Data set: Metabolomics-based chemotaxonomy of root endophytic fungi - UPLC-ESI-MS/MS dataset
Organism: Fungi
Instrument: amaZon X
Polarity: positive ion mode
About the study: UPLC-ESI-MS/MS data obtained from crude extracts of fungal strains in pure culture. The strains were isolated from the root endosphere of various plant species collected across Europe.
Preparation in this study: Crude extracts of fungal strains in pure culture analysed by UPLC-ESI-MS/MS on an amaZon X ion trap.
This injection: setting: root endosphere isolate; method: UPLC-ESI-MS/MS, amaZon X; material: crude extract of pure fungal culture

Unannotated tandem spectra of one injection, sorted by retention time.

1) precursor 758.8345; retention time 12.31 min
#1 {740.3323, 58}
#2 {739.6622, 100}
#3 {738.7649, 32}
#4 {738.5822, 52}
#5 {738.2953, 91}
#6 {722.7116, 34}
#7 {713.2446, 74}
#8 {712.1776, 65}
#9 {711.3947, 67}
#10 {710.4305, 57}
#11 {703.5845, 30}
#12 {697.2717, 32}
#13 {692.5844, 32}
#14 {690.2430, 30}
#15 {682.6074, 52}
#16 {677.4318, 34}
#17 {675.0528, 39}
#18 {665.3235, 83}
#19 {664.3394, 85}
#20 {661.2408, 52}
#21 {649.1791, 65}
#22 {619.6437, 32}
#23 {619.3959, 71}
#24 {617.5119, 50}
#25 {615.3127, 46}
#26 {576.5223, 34}
#27 {523.2150, 51}
#28 {517.2098, 34}
#29 {502.1774, 53}
#30 {463.2745, 31}
#31 {428.9282, 37}
#32 {404.9908, 34}
#33 {338.0236, 33}
#34 {316.8659, 32}
#35 {309.1155, 36}
#36 {228.9906, 36}

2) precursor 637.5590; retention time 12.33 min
#1 {635.4797, 72}
#2 {628.2095, 65}
#3 {619.1924, 61}
#4 {617.3538, 64}
#5 {616.9211, 42}
#6 {609.6501, 51}
#7 {603.4379, 88}
#8 {597.8038, 37}
#9 {593.3967, 60}
#10 {592.0917, 100}
#11 {591.3655, 47}
#12 {581.0530, 56}
#13 {577.2413, 37}
#14 {575.1570, 56}
#15 {555.1025, 88}
#16 {540.2990, 34}
#17 {517.4617, 45}
#18 {514.0947, 41}
#19 {487.1471, 30}
#20 {478.3030, 31}
#21 {412.9903, 44}
#22 {409.0840, 35}
#23 {358.1780, 53}
#24 {357.2755, 62}
#25 {356.9821, 62}
#26 {353.0157, 34}
#27 {351.0582, 36}
#28 {341.9604, 48}
#29 {338.2019, 52}
#30 {337.1719, 75}
#31 {335.1037, 30}
#32 {324.8660, 36}
#33 {321.0218, 80}
#34 {303.0524, 29}
#35 {301.0087, 70}
#36 {261.2056, 36}

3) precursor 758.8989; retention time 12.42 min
#1 {756.6426, 16}
#2 {740.8304, 15}
#3 {740.4688, 50}
#4 {739.5005, 41}
#5 {738.9154, 49}
#6 {738.3862, 47}
#7 {738.1501, 26}
#8 {729.3973, 16}
#9 {717.8353, 16}
#10 {712.5228, 14}
#11 {710.0048, 14}
#12 {709.5762, 22}
#13 {708.2097, 15}
#14 {685.4308, 18}
#15 {684.2092, 17}
#16 {683.5246, 20}
#17 {682.5737, 14}
#18 {671.4283, 21}
#19 {664.3476, 52}
#20 {627.0543, 21}
#21 {619.5279, 42}
#22 {618.5220, 15}
#23 {617.4300, 27}
#24 {601.4791, 23}
#25 {575.2709, 25}
#26 {543.1951, 28}
#27 {527.1157, 15}
#28 {503.2942, 18}
#29 {499.0230, 19}
#30 {479.1456, 16}
#31 {474.2095, 16}
#32 {412.9610, 19}
#33 {412.4597, 16}
#34 {321.9977, 15}
#35 {298.8972, 21}
#36 {283.2158, 100}

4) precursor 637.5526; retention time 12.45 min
#1 {635.6189, 22}
#2 {621.4287, 48}
#3 {620.5267, 36}
#4 {619.2601, 73}
#5 {618.4707, 90}
#6 {617.9645, 26}
#7 {617.5511, 30}
#8 {617.2910, 37}
#9 {617.0951, 100}
#10 {609.4906, 23}
#11 {592.2716, 24}
#12 {589.2620, 56}
#13 {581.0441, 26}
#14 {579.3657, 22}
#15 {571.6156, 40}
#16 {553.9946, 28}
#17 {553.0530, 48}
#18 {506.1793, 30}
#19 {502.0236, 24}
#20 {496.2093, 35}
#21 {493.2500, 55}
#22 {492.1535, 21}
#23 {466.1472, 24}
#24 {448.3654, 20}
#25 {436.9281, 23}
#26 {431.2092, 28}
#27 {360.0533, 20}
#28 {359.1358, 29}
#29 {358.7094, 20}
#30 {357.0989, 25}
#31 {339.2488, 24}
#32 {338.9836, 38}
#33 {337.1432, 22}
#34 {301.0150, 31}
#35 {298.9442, 29}
#36 {280.2092, 37}

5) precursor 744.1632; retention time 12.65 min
#1 {603.4995, 12}
#2 {602.4606, 49}
#3 {601.4515, 100}

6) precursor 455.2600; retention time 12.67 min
#1 {446.2097, 26}
#2 {437.0842, 16}
#3 {436.2997, 61}
#4 {435.7693, 6}
#5 {435.2000, 69}
#6 {434.8349, 19}
#7 {430.9929, 11}
#8 {430.6783, 27}
#9 {412.8864, 59}
#10 {411.9602, 18}
#11 {410.2347, 7}
#12 {377.2400, 17}
#13 {351.0239, 10}
#14 {328.0840, 26}
#15 {326.8970, 28}
#16 {324.8337, 25}
#17 {317.0844, 22}
#18 {314.7968, 23}
#19 {313.2723, 100}
#20 {307.8984, 45}
#21 {301.0795, 6}
#22 {265.1770, 8}
#23 {241.1430, 5}
#24 {226.8965, 19}
#25 {200.8641, 12}
#26 {200.0835, 19}
#27 {172.9892, 16}
#28 {172.0215, 32}

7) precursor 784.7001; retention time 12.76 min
#1 {768.1392, 31}
#2 {767.6146, 22}
#3 {767.3720, 28}
#4 {766.9932, 25}
#5 {766.5953, 27}
#6 {764.3218, 22}
#7 {763.0531, 27}
#8 {749.5460, 34}
#9 {748.3034, 28}
#10 {746.4283, 23}
#11 {738.2218, 37}
#12 {734.2406, 28}
#13 {717.9388, 24}
#14 {707.5217, 23}
#15 {702.2814, 36}
#16 {701.2773, 53}
#17 {700.3909, 100}
#18 {699.1802, 33}
#19 {698.4739, 27}
#20 {696.7418, 26}
#21 {695.5312, 22}
#22 {671.5550, 26}
#23 {649.2097, 38}
#24 {641.4697, 27}
#25 {599.4913, 25}
#26 {599.3146, 24}
#27 {529.2633, 43}
#28 {528.1686, 31}
#29 {527.2026, 39}
#30 {525.3832, 36}
#31 {500.2080, 38}
#32 {490.1782, 32}
#33 {473.3042, 24}
#34 {423.1779, 22}
#35 {420.2719, 27}
#36 {361.0219, 22}

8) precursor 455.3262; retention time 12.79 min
#1 {437.1769, 15}
#2 {436.2350, 41}
#3 {436.0243, 17}
#4 {435.8029, 47}
#5 {435.1857, 100}
#6 {432.6780, 20}
#7 {430.1417, 4}
#8 {423.0859, 35}
#9 {422.0882, 6}
#10 {421.8388, 9}
#11 {415.0841, 56}
#12 {412.3342, 18}
#13 {407.9907, 29}
#14 {382.9285, 20}
#15 {353.8967, 21}
#16 {348.1287, 10}
#17 {339.0229, 16}
#18 {326.0529, 20}
#19 {313.2563, 37}
#20 {310.7175, 20}
#21 {283.1159, 31}
#22 {244.3014, 18}
#23 {226.9271, 9}
#24 {213.1410, 6}

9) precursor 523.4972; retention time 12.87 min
#1 {464.1368, 25}
#2 {463.1268, 100}
#3 {404.0799, 4}
#4 {403.0492, 13}
#5 {381.1728, 5}
#6 {366.1453, 5}
#7 {365.1208, 23}

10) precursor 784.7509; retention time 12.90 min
#1 {782.6786, 23}
#2 {781.9377, 100}
#3 {771.3699, 61}
#4 {764.3691, 24}
#5 {757.5846, 26}
#6 {756.6782, 23}
#7 {752.4825, 31}
#8 {745.8032, 30}
#9 {739.3923, 24}
#10 {738.9241, 28}
#11 {738.4597, 24}
#12 {737.8033, 46}
#13 {726.3030, 32}
#14 {720.2408, 25}
#15 {701.0726, 26}
#16 {697.4729, 39}
#17 {690.4288, 28}
#18 {683.3904, 23}
#19 {673.4923, 20}
#20 {659.3771, 34}
#21 {643.4484, 63}
#22 {632.3664, 26}
#23 {613.4312, 21}
#24 {611.5516, 20}
#25 {599.3009, 25}
#26 {589.5218, 24}
#27 {559.3030, 19}
#28 {528.0874, 22}
#29 {527.1989, 48}
#30 {523.2845, 34}
#31 {509.3028, 20}
#32 {502.1789, 28}
#33 {501.2410, 30}
#34 {499.7096, 22}
#35 {431.0903, 21}
#36 {356.8662, 29}

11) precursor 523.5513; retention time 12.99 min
#1 {508.2406, 27}
#2 {507.1742, 93}
#3 {505.1782, 14}
#4 {490.0844, 13}
#5 {483.4275, 15}
#6 {464.0851, 88}
#7 {463.2823, 36}
#8 {463.0803, 61}
#9 {454.8659, 13}
#10 {451.2323, 100}
#11 {450.2278, 13}
#12 {409.1796, 13}
#13 {404.1085, 24}
#14 {403.0517, 36}
#15 {391.1468, 18}
#16 {382.3685, 27}
#17 {368.3029, 24}
#18 {365.0683, 48}
#19 {358.1469, 39}
#20 {339.1358, 74}
#21 {338.9652, 78}
#22 {338.2308, 18}
#23 {319.9593, 12}
#24 {306.2093, 22}
#25 {301.0464, 46}
#26 {289.8670, 34}
#27 {283.0023, 80}
#28 {268.1155, 17}
#29 {265.0829, 12}
#30 {264.7411, 14}
#31 {264.1460, 14}
#32 {257.0533, 25}
#33 {224.8986, 25}
#34 {204.9279, 52}
#35 {189.0618, 73}
#36 {168.8749, 52}

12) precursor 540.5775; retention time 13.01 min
#1 {538.4282, 7}
#2 {535.3994, 9}
#3 {523.8613, 13}
#4 {523.2488, 12}
#5 {522.3567, 14}
#6 {521.0864, 9}
#7 {518.7723, 7}
#8 {516.8733, 16}
#9 {513.1782, 10}
#10 {494.0348, 8}
#11 {477.3032, 15}
#12 {469.1198, 6}
#13 {468.8033, 15}
#14 {457.3200, 18}
#15 {454.2401, 7}
#16 {449.1780, 12}
#17 {440.1187, 8}
#18 {398.0840, 7}
#19 {395.0475, 20}
#20 {371.0532, 7}
#21 {354.9904, 11}
#22 {345.0844, 9}
#23 {327.1055, 9}
#24 {326.8523, 7}
#25 {312.0830, 27}
#26 {311.2896, 36}
#27 {311.1016, 100}
#28 {302.9290, 7}
#29 {285.0580, 7}
#30 {284.2372, 32}
#31 {283.0202, 14}
#32 {274.0230, 6}
#33 {270.0532, 14}
#34 {257.0240, 8}
#35 {256.1620, 93}
#36 {220.9277, 6}
